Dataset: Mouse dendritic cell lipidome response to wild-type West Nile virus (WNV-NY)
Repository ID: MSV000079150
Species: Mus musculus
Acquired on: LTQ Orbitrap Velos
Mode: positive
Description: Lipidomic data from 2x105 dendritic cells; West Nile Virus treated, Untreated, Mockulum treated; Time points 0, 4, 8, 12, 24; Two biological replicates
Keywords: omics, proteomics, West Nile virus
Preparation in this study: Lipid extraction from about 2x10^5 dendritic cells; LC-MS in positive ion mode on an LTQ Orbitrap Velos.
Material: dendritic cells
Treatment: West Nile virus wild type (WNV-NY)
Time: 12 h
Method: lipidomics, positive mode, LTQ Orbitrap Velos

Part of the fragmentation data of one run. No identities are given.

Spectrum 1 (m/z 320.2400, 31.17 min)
peak_list = [
    (165.140, 115),
    (205.049, 100),
    (223.218, 470),
    (236.087, 122),
    (239.099, 88),
    (250.230, 88),
    (260.141, 125),
    (263.137, 593),
    (264.109, 999),
    (276.098, 97),
    (292.138, 200),
    (298.250, 112),
    (303.237, 197),
    (318.241, 230)
]

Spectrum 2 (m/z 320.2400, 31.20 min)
peak_list = [
    (166.045, 64),
    (173.181, 50),
    (223.094, 84),
    (233.021, 129),
    (239.149, 56),
    (263.085, 440),
    (264.073, 999),
    (277.006, 120),
    (278.036, 53),
    (290.130, 115),
    (292.086, 117),
    (302.243, 260),
    (303.324, 109),
    (312.292, 63)
]

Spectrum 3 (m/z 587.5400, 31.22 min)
peak_list = [
    (306.069, 101),
    (370.202, 96),
    (440.344, 94),
    (446.296, 999),
    (447.292, 456),
    (465.854, 85),
    (476.852, 79),
    (531.274, 205),
    (544.295, 82),
    (548.846, 93),
    (551.388, 84),
    (569.534, 538),
    (570.470, 238),
    (572.455, 208)
]

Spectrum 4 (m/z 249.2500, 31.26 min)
peak_list = [
    (94.074, 25),
    (122.106, 41),
    (124.008, 23),
    (136.122, 74),
    (137.127, 32),
    (150.137, 54),
    (151.140, 55),
    (164.152, 46),
    (165.156, 35),
    (165.844, 21),
    (179.173, 34),
    (249.253, 999)
]

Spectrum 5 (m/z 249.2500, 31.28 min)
peak_list = [
    (123.076, 233),
    (135.124, 186),
    (136.118, 653),
    (137.050, 339),
    (149.109, 209),
    (150.103, 999),
    (151.132, 130),
    (153.138, 172),
    (164.126, 564),
    (165.107, 421),
    (166.109, 257),
    (178.101, 537),
    (192.224, 415),
    (207.248, 249)
]

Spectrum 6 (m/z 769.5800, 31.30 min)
peak_list = [
    (375.244, 66),
    (376.261, 55),
    (431.203, 172),
    (432.236, 198),
    (487.279, 659),
    (488.300, 999),
    (627.723, 87),
    (628.641, 403),
    (629.526, 31)
]

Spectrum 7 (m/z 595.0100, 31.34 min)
peak_list = [
    (234.086, 62),
    (245.230, 93),
    (248.100, 64),
    (263.239, 240),
    (264.184, 103),
    (280.267, 194),
    (282.282, 409),
    (313.239, 857),
    (313.740, 330),
    (344.196, 382),
    (345.199, 59),
    (346.211, 999),
    (347.215, 127),
    (362.207, 153)
]

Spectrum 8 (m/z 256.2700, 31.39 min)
peak_list = [
    (85.107, 287),
    (102.099, 818),
    (124.003, 190),
    (135.040, 314),
    (151.117, 301),
    (163.209, 286),
    (171.137, 183),
    (196.197, 152),
    (199.019, 293),
    (214.063, 300),
    (220.273, 600),
    (228.131, 406),
    (238.142, 999),
    (239.191, 677)
]

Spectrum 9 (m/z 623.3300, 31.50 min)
peak_list = [
    (271.236, 58),
    (272.214, 61),
    (335.242, 49),
    (336.256, 77),
    (337.255, 75),
    (378.200, 48),
    (417.198, 94),
    (433.300, 221),
    (434.207, 391),
    (435.200, 193),
    (510.298, 224),
    (511.251, 288),
    (566.377, 267),
    (567.355, 999)
]

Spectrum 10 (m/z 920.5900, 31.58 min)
peak_list = [
    (582.381, 20),
    (583.463, 28),
    (637.346, 224),
    (638.341, 878),
    (639.328, 999),
    (640.180, 32)
]

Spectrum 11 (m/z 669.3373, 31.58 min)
peak_list = [
    (181.028, 207),
    (189.033, 34),
    (227.049, 32),
    (245.096, 86),
    (283.112, 127),
    (313.123, 308),
    (339.175, 34),
    (353.191, 26),
    (369.186, 999),
    (383.202, 34),
    (501.149, 35),
    (557.212, 509),
    (613.275, 905),
    (669.338, 433)
]

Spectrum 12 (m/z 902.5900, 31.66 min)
peak_list = [
    (343.041, 54),
    (353.323, 192),
    (603.652, 662),
    (621.385, 999),
    (622.217, 113),
    (678.441, 110),
    (774.944, 207),
    (778.696, 139),
    (797.583, 148),
    (858.271, 62),
    (885.815, 102)
]

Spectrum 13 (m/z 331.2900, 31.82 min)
peak_list = [
    (98.985, 565),
    (99.927, 210),
    (108.046, 430),
    (114.153, 272),
    (140.040, 206),
    (175.017, 999),
    (191.796, 321),
    (286.197, 268),
    (325.776, 255)
]

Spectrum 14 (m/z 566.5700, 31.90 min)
peak_list = [
    (184.073, 32),
    (248.278, 30),
    (249.164, 36),
    (266.320, 74),
    (282.273, 463),
    (283.271, 999),
    (284.330, 769),
    (336.279, 65),
    (346.899, 27),
    (453.288, 30),
    (454.255, 47),
    (457.263, 125),
    (510.302, 367),
    (548.362, 31)
]

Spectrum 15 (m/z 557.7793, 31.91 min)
peak_list = [
    (118.953, 45),
    (125.017, 45),
    (189.033, 70),
    (193.978, 41),
    (195.016, 42),
    (247.234, 54),
    (251.977, 44),
    (283.111, 62),
    (284.717, 41),
    (289.204, 42),
    (313.123, 999),
    (314.127, 183),
    (513.349, 51),
    (540.480, 56)
]

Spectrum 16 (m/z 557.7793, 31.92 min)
peak_list = [
    (275.106, 75),
    (283.161, 96),
    (311.291, 53),
    (313.105, 999),
    (314.104, 63),
    (327.237, 67),
    (417.061, 89),
    (501.145, 461),
    (502.254, 120),
    (522.528, 231),
    (523.565, 57),
    (539.468, 129),
    (540.495, 825),
    (541.547, 168)
]

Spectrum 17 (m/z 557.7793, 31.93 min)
peak_list = [
    (283.116, 79),
    (313.107, 999),
    (314.115, 258),
    (414.484, 75),
    (417.102, 124),
    (501.133, 598),
    (502.197, 116),
    (521.645, 58),
    (522.519, 313),
    (523.507, 79),
    (539.462, 129),
    (540.434, 944),
    (541.496, 230),
    (543.376, 61)
]

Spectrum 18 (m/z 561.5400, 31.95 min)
peak_list = [
    (261.058, 68),
    (279.275, 63),
    (280.304, 571),
    (281.222, 76),
    (282.353, 199),
    (389.432, 74),
    (418.497, 67),
    (420.047, 57),
    (421.260, 232),
    (498.464, 110),
    (525.468, 91),
    (526.548, 360),
    (543.521, 393),
    (544.665, 999)
]

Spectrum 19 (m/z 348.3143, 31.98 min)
peak_list = [
    (113.070, 834),
    (160.989, 888),
    (178.890, 902),
    (213.168, 801),
    (268.709, 999),
    (323.056, 846)
]

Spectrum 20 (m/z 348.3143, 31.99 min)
peak_list = [
    (151.092, 180),
    (165.186, 111),
    (208.226, 220),
    (251.263, 169),
    (273.938, 127),
    (286.326, 149),
    (292.241, 247),
    (302.322, 126),
    (304.351, 497),
    (305.381, 254),
    (306.321, 140),
    (313.296, 346),
    (330.371, 748),
    (331.345, 999)
]

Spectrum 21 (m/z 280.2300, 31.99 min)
peak_list = [
    (95.087, 110),
    (97.102, 68),
    (109.102, 134),
    (114.093, 82),
    (123.118, 104),
    (128.108, 84),
    (137.134, 73),
    (142.124, 73),
    (149.134, 95),
    (151.150, 84),
    (163.150, 68),
    (165.166, 103),
    (245.229, 648),
    (263.240, 999)
]

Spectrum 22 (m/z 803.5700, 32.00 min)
peak_list = [
    (116.121, 107),
    (121.030, 316),
    (137.976, 115),
    (184.075, 184),
    (193.188, 108),
    (219.176, 999),
    (220.180, 667),
    (391.862, 141),
    (659.189, 105),
    (735.850, 121)
]

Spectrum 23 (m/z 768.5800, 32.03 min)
peak_list = [
    (95.086, 24),
    (147.118, 51),
    (184.075, 276),
    (319.113, 99),
    (341.308, 46),
    (375.176, 999),
    (431.239, 349),
    (487.303, 45),
    (627.539, 73)
]

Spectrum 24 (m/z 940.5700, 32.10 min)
peak_list = [
    (420.223, 884),
    (503.469, 470),
    (504.515, 716),
    (528.317, 489),
    (587.220, 609),
    (622.426, 481),
    (685.828, 584),
    (732.570, 606),
    (774.857, 577),
    (809.718, 581),
    (894.189, 999),
    (914.389, 501),
    (922.541, 887),
    (923.804, 847)
]

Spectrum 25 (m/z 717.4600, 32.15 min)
peak_list = [
    (191.082, 62),
    (410.306, 36),
    (436.318, 22),
    (532.353, 61),
    (576.576, 67),
    (588.433, 27),
    (643.407, 21),
    (644.410, 287),
    (659.414, 28),
    (698.790, 34),
    (700.327, 999),
    (701.047, 45)
]

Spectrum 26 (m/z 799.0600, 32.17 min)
peak_list = [
    (102.069, 21),
    (117.092, 26),
    (124.082, 21),
    (131.072, 24),
    (133.087, 311),
    (177.114, 97),
    (184.075, 31),
    (311.298, 999),
    (312.301, 145)
]

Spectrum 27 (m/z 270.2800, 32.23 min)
peak_list = [
    (88.121, 116),
    (158.177, 999),
    (167.163, 41),
    (170.135, 46),
    (172.132, 45),
    (198.222, 61),
    (214.242, 90),
    (216.218, 78),
    (225.125, 42),
    (228.110, 44),
    (234.255, 92),
    (252.223, 411),
    (253.221, 141),
    (260.711, 55)
]

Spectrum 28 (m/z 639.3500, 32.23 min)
peak_list = [
    (394.094, 35),
    (395.096, 31),
    (526.188, 79),
    (527.191, 153),
    (582.252, 225),
    (583.255, 999)
]

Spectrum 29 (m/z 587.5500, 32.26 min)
peak_list = [
    (305.281, 106),
    (370.261, 442),
    (375.125, 351),
    (446.336, 173),
    (447.439, 126),
    (527.376, 109),
    (530.728, 245),
    (531.439, 221),
    (556.205, 128),
    (569.454, 999),
    (570.472, 535),
    (571.403, 145),
    (576.073, 144),
    (578.474, 85)
]

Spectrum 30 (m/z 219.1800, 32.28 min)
peak_list = [
    (105.047, 57),
    (107.135, 476),
    (121.093, 614),
    (141.031, 210),
    (145.181, 77),
    (149.108, 999),
    (163.140, 604),
    (191.076, 65),
    (201.158, 118),
    (203.129, 77)
]

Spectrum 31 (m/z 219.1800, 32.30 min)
peak_list = [
    (107.129, 323),
    (119.051, 43),
    (135.080, 999),
    (141.050, 247),
    (145.030, 28),
    (149.125, 832),
    (163.144, 949),
    (174.957, 78),
    (177.184, 276),
    (191.106, 52),
    (201.167, 265),
    (202.049, 70),
    (203.159, 131),
    (204.214, 31)
]

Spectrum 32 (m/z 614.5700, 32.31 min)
peak_list = [
    (121.968, 85),
    (123.059, 95),
    (166.124, 325),
    (183.151, 999),
    (282.281, 113),
    (290.872, 96),
    (357.070, 144),
    (358.073, 115),
    (440.058, 109),
    (463.418, 105),
    (466.443, 84),
    (501.261, 104),
    (531.313, 105),
    (558.222, 170)
]

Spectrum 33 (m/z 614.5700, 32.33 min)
peak_list = [
    (183.059, 200),
    (259.316, 187),
    (282.269, 999),
    (333.174, 316),
    (357.071, 158),
    (474.076, 384),
    (480.722, 165),
    (557.255, 145),
    (558.281, 640),
    (559.322, 161),
    (579.145, 188),
    (596.389, 539),
    (597.472, 761),
    (598.269, 765)
]

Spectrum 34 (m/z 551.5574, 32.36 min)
peak_list = [
    (184.128, 75),
    (239.082, 35),
    (270.236, 607),
    (282.314, 999),
    (334.255, 37),
    (410.903, 45),
    (422.410, 63),
    (479.493, 46),
    (491.411, 86),
    (495.285, 236),
    (515.489, 33),
    (519.520, 40),
    (533.413, 591),
    (534.507, 78)
]

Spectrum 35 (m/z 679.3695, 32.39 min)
peak_list = [
    (318.108, 125),
    (336.262, 103),
    (355.243, 91),
    (398.091, 999),
    (489.464, 86),
    (497.781, 77),
    (537.483, 72),
    (581.488, 84),
    (589.489, 68),
    (619.506, 91),
    (621.379, 119),
    (623.345, 162),
    (661.506, 289),
    (662.550, 127)
]

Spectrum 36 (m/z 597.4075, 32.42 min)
peak_list = [
    (170.157, 67),
    (198.187, 49),
    (200.107, 33),
    (219.176, 637),
    (331.128, 28),
    (354.434, 28),
    (367.338, 57),
    (378.206, 105),
    (379.209, 142),
    (455.140, 999),
    (494.808, 33),
    (507.075, 30),
    (541.162, 47),
    (541.777, 31)
]

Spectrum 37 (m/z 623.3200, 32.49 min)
peak_list = [
    (147.118, 24),
    (148.122, 13),
    (189.166, 11),
    (239.049, 10),
    (245.000, 22),
    (295.112, 12),
    (296.116, 12),
    (321.031, 8),
    (377.095, 19),
    (378.098, 21),
    (433.158, 115),
    (434.161, 213),
    (435.164, 96),
    (623.323, 999)
]

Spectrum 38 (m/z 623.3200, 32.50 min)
peak_list = [
    (242.260, 65),
    (272.193, 91),
    (273.287, 65),
    (335.206, 64),
    (336.253, 92),
    (337.146, 76),
    (417.215, 228),
    (433.176, 316),
    (434.192, 446),
    (435.183, 182),
    (510.221, 232),
    (511.244, 352),
    (566.352, 324),
    (567.312, 999)
]

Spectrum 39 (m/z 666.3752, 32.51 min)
peak_list = [
    (215.145, 33),
    (223.054, 26),
    (271.208, 70),
    (279.117, 91),
    (335.181, 105),
    (433.159, 48),
    (453.128, 72),
    (509.190, 385),
    (565.254, 155),
    (621.316, 999)
]

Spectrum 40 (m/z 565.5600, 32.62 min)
peak_list = [
    (248.262, 21),
    (265.316, 24),
    (266.223, 33),
    (271.230, 31),
    (281.260, 31),
    (282.245, 629),
    (283.237, 999),
    (284.221, 442),
    (335.280, 59),
    (453.143, 32),
    (509.171, 400),
    (548.546, 21)
]

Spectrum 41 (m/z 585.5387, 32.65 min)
peak_list = [
    (219.192, 85),
    (220.131, 257),
    (284.331, 114),
    (304.215, 114),
    (326.980, 94),
    (353.197, 84),
    (528.531, 186),
    (529.257, 215),
    (530.239, 106),
    (541.585, 95),
    (565.333, 102),
    (567.484, 394),
    (568.414, 999),
    (569.046, 95)
]

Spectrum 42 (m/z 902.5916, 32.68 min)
peak_list = [
    (430.171, 214),
    (509.271, 156),
    (550.291, 751),
    (551.331, 149),
    (603.656, 472),
    (621.455, 999),
    (785.208, 178),
    (846.804, 376),
    (858.705, 150),
    (872.485, 244),
    (883.117, 199),
    (884.749, 468),
    (885.890, 404),
    (886.544, 154)
]

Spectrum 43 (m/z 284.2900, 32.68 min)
peak_list = [
    (124.058, 21),
    (143.146, 27),
    (151.122, 26),
    (167.141, 21),
    (185.135, 27),
    (199.195, 29),
    (200.227, 24),
    (213.235, 20),
    (214.122, 25),
    (247.271, 73),
    (248.276, 75),
    (249.258, 502),
    (266.254, 145),
    (267.263, 999)
]

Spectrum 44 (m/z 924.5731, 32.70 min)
peak_list = [
    (575.725, 266),
    (614.924, 231),
    (643.288, 999),
    (644.248, 134),
    (706.405, 328),
    (783.935, 174),
    (796.519, 166),
    (868.494, 204),
    (876.606, 126),
    (880.639, 200),
    (889.165, 181),
    (895.153, 205),
    (906.270, 572),
    (924.562, 659)
]

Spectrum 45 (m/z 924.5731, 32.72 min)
peak_list = [
    (288.334, 58),
    (449.031, 58),
    (613.888, 84),
    (643.470, 999),
    (671.671, 68),
    (707.374, 72),
    (764.419, 70),
    (797.850, 58),
    (824.120, 105),
    (888.447, 52),
    (891.345, 55),
    (907.031, 116),
    (907.685, 142),
    (911.908, 100)
]

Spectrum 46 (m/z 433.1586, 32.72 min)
peak_list = [
    (98.985, 18),
    (147.118, 83),
    (159.082, 11),
    (163.017, 10),
    (189.166, 16),
    (215.145, 28),
    (223.054, 31),
    (226.989, 9),
    (245.000, 168),
    (271.208, 19),
    (279.117, 32),
    (321.032, 72),
    (377.095, 119),
    (433.159, 999)
]

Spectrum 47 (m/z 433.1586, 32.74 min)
peak_list = [
    (159.100, 27),
    (215.080, 111),
    (223.015, 76),
    (227.000, 25),
    (244.935, 104),
    (271.177, 67),
    (279.072, 297),
    (320.999, 387),
    (335.169, 475),
    (377.080, 999),
    (415.423, 51),
    (416.371, 20)
]

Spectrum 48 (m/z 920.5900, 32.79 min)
peak_list = [
    (581.312, 47),
    (583.156, 39),
    (610.693, 48),
    (621.515, 21),
    (637.533, 237),
    (638.446, 931),
    (639.425, 999),
    (862.308, 23),
    (889.257, 25),
    (902.377, 52),
    (903.362, 33)
]

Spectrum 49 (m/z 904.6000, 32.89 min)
peak_list = [
    (547.486, 147),
    (604.809, 375),
    (605.514, 319),
    (622.391, 317),
    (623.410, 433),
    (624.132, 140),
    (713.192, 185),
    (759.078, 144),
    (844.845, 158),
    (855.746, 169),
    (869.788, 226),
    (886.391, 228),
    (887.593, 999),
    (894.012, 173)
]

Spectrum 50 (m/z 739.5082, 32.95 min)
peak_list = [
    (169.957, 22),
    (219.133, 285),
    (303.116, 162),
    (311.301, 27),
    (521.348, 999),
    (522.346, 35),
    (721.497, 59)
]

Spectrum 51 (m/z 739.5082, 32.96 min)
peak_list = [
    (219.135, 263),
    (303.136, 154),
    (388.215, 22),
    (521.347, 999),
    (522.366, 33),
    (721.581, 56)
]

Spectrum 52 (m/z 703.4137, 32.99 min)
peak_list = [
    (184.037, 468),
    (191.118, 76),
    (311.327, 225),
    (452.242, 25),
    (494.405, 20),
    (544.339, 103),
    (574.373, 61),
    (600.423, 53),
    (630.336, 355),
    (647.399, 37),
    (656.519, 22),
    (685.003, 49),
    (686.325, 999),
    (694.984, 222)
]

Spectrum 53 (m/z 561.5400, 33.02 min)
peak_list = [
    (105.078, 458),
    (125.129, 530),
    (139.085, 537),
    (147.905, 505),
    (308.362, 547),
    (394.158, 573),
    (431.963, 535),
    (518.357, 551),
    (527.480, 536),
    (544.519, 999)
]

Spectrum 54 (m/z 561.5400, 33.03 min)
peak_list = [
    (263.234, 136),
    (280.204, 999),
    (282.243, 412),
    (420.966, 85),
    (432.429, 106),
    (457.414, 209),
    (505.310, 128),
    (525.694, 93),
    (526.505, 448),
    (530.375, 61),
    (531.356, 190),
    (540.222, 68),
    (543.462, 358),
    (544.502, 784)
]

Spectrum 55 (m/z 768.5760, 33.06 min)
peak_list = [
    (147.118, 27),
    (184.075, 508),
    (282.285, 20),
    (311.297, 68),
    (319.114, 58),
    (341.308, 68),
    (375.176, 999),
    (431.239, 459),
    (487.302, 96),
    (627.539, 137)
]

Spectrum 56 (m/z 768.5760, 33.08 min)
peak_list = [
    (375.171, 77),
    (431.219, 267),
    (487.238, 999),
    (487.907, 32),
    (627.529, 262)
]

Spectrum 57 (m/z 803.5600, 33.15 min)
peak_list = [
    (203.025, 88),
    (204.132, 95),
    (219.115, 999),
    (220.132, 759),
    (221.193, 133),
    (407.296, 54),
    (522.209, 121),
    (561.087, 85),
    (562.323, 55),
    (618.646, 59),
    (729.596, 59),
    (730.462, 197),
    (785.689, 234),
    (786.503, 564)
]

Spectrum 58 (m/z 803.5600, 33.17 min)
peak_list = [
    (203.092, 70),
    (204.237, 115),
    (219.166, 999),
    (220.155, 972),
    (221.161, 186),
    (357.935, 65),
    (407.454, 101),
    (522.338, 86),
    (560.725, 65),
    (561.444, 66),
    (729.654, 111),
    (730.531, 224),
    (785.650, 219),
    (786.596, 803)
]

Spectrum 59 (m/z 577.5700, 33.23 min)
peak_list = [
    (95.087, 999),
    (104.044, 425),
    (109.103, 857),
    (121.101, 543),
    (128.905, 398),
    (135.118, 471),
    (166.848, 441),
    (188.037, 406),
    (239.241, 588),
    (265.253, 663),
    (307.226, 428),
    (353.802, 430),
    (355.084, 436),
    (563.823, 416)
]

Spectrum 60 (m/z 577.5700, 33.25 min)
peak_list = [
    (239.299, 87),
    (240.220, 84),
    (265.208, 252),
    (295.237, 359),
    (296.219, 504),
    (296.958, 187),
    (436.665, 225),
    (505.463, 381),
    (514.269, 207),
    (517.510, 117),
    (521.070, 83),
    (531.847, 130),
    (559.435, 999),
    (560.500, 509)
]

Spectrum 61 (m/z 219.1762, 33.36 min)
peak_list = [
    (93.127, 111),
    (107.119, 494),
    (119.095, 32),
    (121.103, 999),
    (135.080, 936),
    (141.100, 317),
    (149.149, 790),
    (163.135, 666),
    (191.240, 91),
    (201.156, 155),
    (202.172, 35),
    (203.178, 178),
    (215.102, 21)
]

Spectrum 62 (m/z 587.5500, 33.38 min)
peak_list = [
    (306.299, 398),
    (353.431, 158),
    (370.119, 738),
    (446.885, 329),
    (477.297, 212),
    (515.508, 216),
    (527.494, 244),
    (530.495, 186),
    (531.355, 419),
    (551.515, 156),
    (552.403, 215),
    (569.468, 999),
    (570.396, 829),
    (571.359, 178)
]

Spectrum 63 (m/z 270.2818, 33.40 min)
peak_list = [
    (67.055, 32),
    (123.084, 54),
    (158.187, 999),
    (159.020, 88),
    (185.206, 55),
    (195.177, 32),
    (210.181, 62),
    (212.211, 31),
    (216.228, 76),
    (220.270, 56),
    (242.269, 49),
    (252.256, 449),
    (253.174, 225),
    (262.050, 67)
]

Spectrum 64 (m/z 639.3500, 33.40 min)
peak_list = [
    (331.132, 29),
    (337.028, 21),
    (358.204, 22),
    (387.198, 22),
    (393.091, 38),
    (394.094, 80),
    (395.095, 58),
    (433.158, 44),
    (526.187, 115),
    (527.191, 250),
    (582.251, 214),
    (583.254, 999)
]

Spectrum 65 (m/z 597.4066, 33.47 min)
peak_list = [
    (163.113, 23),
    (170.156, 186),
    (198.187, 67),
    (219.176, 999),
    (339.305, 106),
    (350.207, 29),
    (367.336, 243),
    (455.140, 609),
    (541.161, 50)
]

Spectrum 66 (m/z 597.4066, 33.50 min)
peak_list = [
    (219.123, 999),
    (219.946, 27),
    (339.359, 36),
    (367.296, 111),
    (455.141, 178),
    (456.261, 50),
    (524.230, 47),
    (541.261, 25),
    (579.500, 48),
    (580.317, 143)
]

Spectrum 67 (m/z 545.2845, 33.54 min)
peak_list = [
    (325.247, 40),
    (381.296, 32),
    (435.263, 999),
    (450.944, 29),
    (471.450, 34),
    (485.361, 50),
    (487.414, 40),
    (489.343, 252),
    (501.142, 29),
    (509.377, 29),
    (510.333, 33),
    (511.453, 35),
    (527.572, 208),
    (528.461, 130)
]

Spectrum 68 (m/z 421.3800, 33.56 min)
peak_list = [
    (140.067, 247),
    (157.064, 999),
    (386.371, 32),
    (403.336, 152),
    (404.323, 303)
]

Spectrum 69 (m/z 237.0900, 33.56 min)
peak_list = [
    (116.969, 999),
    (134.980, 119),
    (152.991, 30),
    (195.038, 687)
]

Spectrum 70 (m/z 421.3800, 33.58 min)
peak_list = [
    (95.110, 22),
    (140.046, 290),
    (157.090, 999),
    (386.333, 40),
    (403.300, 156),
    (404.322, 358)
]

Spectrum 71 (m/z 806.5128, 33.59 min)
peak_list = [
    (152.008, 52),
    (184.075, 166),
    (219.176, 38),
    (241.159, 37),
    (370.178, 192),
    (543.258, 9),
    (588.347, 146),
    (806.516, 999)
]

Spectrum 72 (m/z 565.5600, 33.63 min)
peak_list = [
    (247.273, 27),
    (248.299, 24),
    (265.227, 21),
    (266.302, 42),
    (271.172, 23),
    (281.338, 23),
    (282.271, 602),
    (283.272, 999),
    (284.255, 551),
    (335.257, 45),
    (453.203, 26),
    (509.189, 344)
]

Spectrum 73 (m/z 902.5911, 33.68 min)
peak_list = [
    (373.079, 81),
    (523.471, 219),
    (550.357, 83),
    (553.701, 194),
    (575.193, 153),
    (603.517, 146),
    (621.452, 999),
    (647.755, 119),
    (696.404, 122),
    (787.377, 97),
    (857.426, 97),
    (860.544, 146),
    (867.277, 103),
    (895.142, 115)
]

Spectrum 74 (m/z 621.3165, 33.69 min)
peak_list = [
    (215.165, 39),
    (241.191, 68),
    (271.193, 139),
    (279.072, 54),
    (335.154, 158),
    (377.131, 25),
    (433.163, 236),
    (453.135, 45),
    (509.215, 436),
    (565.258, 999),
    (566.176, 20),
    (621.326, 599)
]

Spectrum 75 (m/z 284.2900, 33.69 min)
peak_list = [
    (112.108, 20),
    (114.110, 25),
    (143.139, 25),
    (151.150, 23),
    (164.137, 30),
    (171.195, 21),
    (199.105, 21),
    (230.184, 24),
    (247.289, 61),
    (248.187, 83),
    (249.199, 539),
    (266.224, 185),
    (267.255, 999)
]

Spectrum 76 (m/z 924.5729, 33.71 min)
peak_list = [
    (491.305, 183),
    (546.439, 191),
    (568.257, 188),
    (583.281, 184),
    (611.415, 194),
    (617.391, 187),
    (642.357, 320),
    (643.361, 999),
    (684.697, 193),
    (706.376, 617),
    (849.160, 177),
    (864.394, 209),
    (874.524, 483),
    (906.475, 899)
]

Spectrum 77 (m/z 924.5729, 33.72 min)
peak_list = [
    (312.805, 182),
    (394.149, 317),
    (474.358, 204),
    (639.462, 227),
    (643.301, 999),
    (668.700, 217),
    (706.366, 391),
    (785.523, 206),
    (825.782, 380),
    (889.499, 688),
    (906.300, 497),
    (908.808, 347),
    (915.523, 240),
    (916.221, 203)
]

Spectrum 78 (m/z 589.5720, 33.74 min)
peak_list = [
    (105.877, 25),
    (184.152, 26),
    (306.748, 26),
    (308.743, 999),
    (312.219, 26),
    (333.192, 31),
    (353.804, 28),
    (376.965, 28),
    (380.181, 31),
    (440.065, 24),
    (483.660, 25)
]

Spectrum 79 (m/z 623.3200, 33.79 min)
peak_list = [
    (147.118, 27),
    (148.122, 15),
    (245.000, 19),
    (295.113, 12),
    (296.116, 10),
    (377.095, 17),
    (378.098, 22),
    (379.101, 9),
    (433.159, 96),
    (434.162, 186),
    (435.164, 99),
    (566.256, 14),
    (567.258, 11),
    (623.324, 999)
]

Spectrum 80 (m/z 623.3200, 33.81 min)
peak_list = [
    (241.240, 53),
    (271.202, 61),
    (272.251, 61),
    (336.185, 84),
    (337.174, 74),
    (417.110, 294),
    (433.136, 312),
    (434.140, 460),
    (435.127, 173),
    (454.175, 62),
    (510.196, 202),
    (511.198, 305),
    (566.285, 410),
    (567.251, 999)
]

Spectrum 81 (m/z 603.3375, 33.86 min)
peak_list = [
    (166.024, 508),
    (183.044, 234),
    (219.176, 245),
    (220.181, 77),
    (229.005, 532),
    (241.158, 43),
    (321.213, 340),
    (322.217, 76),
    (339.224, 172),
    (340.228, 42),
    (379.111, 169),
    (384.193, 297),
    (385.196, 153),
    (435.174, 999)
]

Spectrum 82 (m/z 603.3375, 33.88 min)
peak_list = [
    (321.193, 90),
    (322.257, 27),
    (384.177, 32),
    (385.273, 21),
    (435.198, 903),
    (543.759, 34),
    (545.254, 999)
]

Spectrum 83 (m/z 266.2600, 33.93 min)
peak_list = [
    (81.079, 67),
    (83.119, 49),
    (96.078, 40),
    (109.080, 79),
    (111.058, 57),
    (135.118, 53),
    (149.144, 66),
    (151.117, 66),
    (152.148, 48),
    (163.185, 42),
    (164.187, 39),
    (165.160, 42),
    (247.245, 326),
    (248.224, 999)
]

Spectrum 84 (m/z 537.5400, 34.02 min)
peak_list = [
    (256.227, 410),
    (265.209, 24),
    (281.262, 78),
    (282.232, 999),
    (283.056, 45),
    (327.320, 22),
    (465.479, 28),
    (477.218, 24),
    (504.034, 85),
    (505.199, 42),
    (519.537, 100),
    (520.226, 222),
    (521.139, 158)
]

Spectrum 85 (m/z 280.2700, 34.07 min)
peak_list = [
    (95.087, 61),
    (109.102, 66),
    (114.093, 42),
    (123.118, 49),
    (128.108, 43),
    (149.134, 41),
    (151.150, 42),
    (156.140, 36),
    (163.150, 35),
    (165.165, 51),
    (179.181, 43),
    (245.229, 333),
    (263.240, 533),
    (280.267, 999)
]

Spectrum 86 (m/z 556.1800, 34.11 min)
peak_list = [
    (299.245, 168),
    (397.484, 54),
    (451.450, 124),
    (496.383, 80),
    (498.375, 70),
    (499.394, 127),
    (500.295, 717),
    (511.080, 139),
    (512.116, 82),
    (521.351, 121),
    (524.345, 65),
    (538.519, 999),
    (539.510, 670),
    (548.098, 138)
]

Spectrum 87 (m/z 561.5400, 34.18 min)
peak_list = [
    (245.292, 126),
    (263.278, 297),
    (280.283, 787),
    (282.283, 533),
    (438.380, 127),
    (451.188, 481),
    (461.447, 133),
    (505.338, 120),
    (509.749, 116),
    (525.425, 109),
    (526.490, 340),
    (543.506, 508),
    (544.557, 999),
    (550.447, 151)
]

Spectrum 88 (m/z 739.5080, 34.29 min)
peak_list = [
    (170.062, 29),
    (203.179, 52),
    (219.136, 683),
    (303.143, 122),
    (388.080, 64),
    (521.326, 999),
    (522.358, 52),
    (549.338, 27),
    (683.542, 47),
    (721.588, 103),
    (739.506, 343)
]

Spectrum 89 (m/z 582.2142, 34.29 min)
peak_list = [
    (147.118, 48),
    (239.050, 37),
    (240.054, 26),
    (337.027, 198),
    (338.030, 119),
    (393.090, 279),
    (394.094, 297),
    (469.121, 58),
    (470.125, 156),
    (525.185, 192),
    (526.188, 999)
]

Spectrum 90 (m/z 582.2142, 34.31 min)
peak_list = [
    (355.141, 26),
    (371.067, 539),
    (470.141, 24),
    (519.117, 58),
    (525.200, 191),
    (526.178, 999),
    (565.461, 81)
]

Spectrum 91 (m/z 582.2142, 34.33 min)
peak_list = [
    (223.000, 27),
    (355.099, 26),
    (371.078, 494),
    (519.276, 40),
    (525.179, 175),
    (526.199, 999),
    (565.505, 61)
]
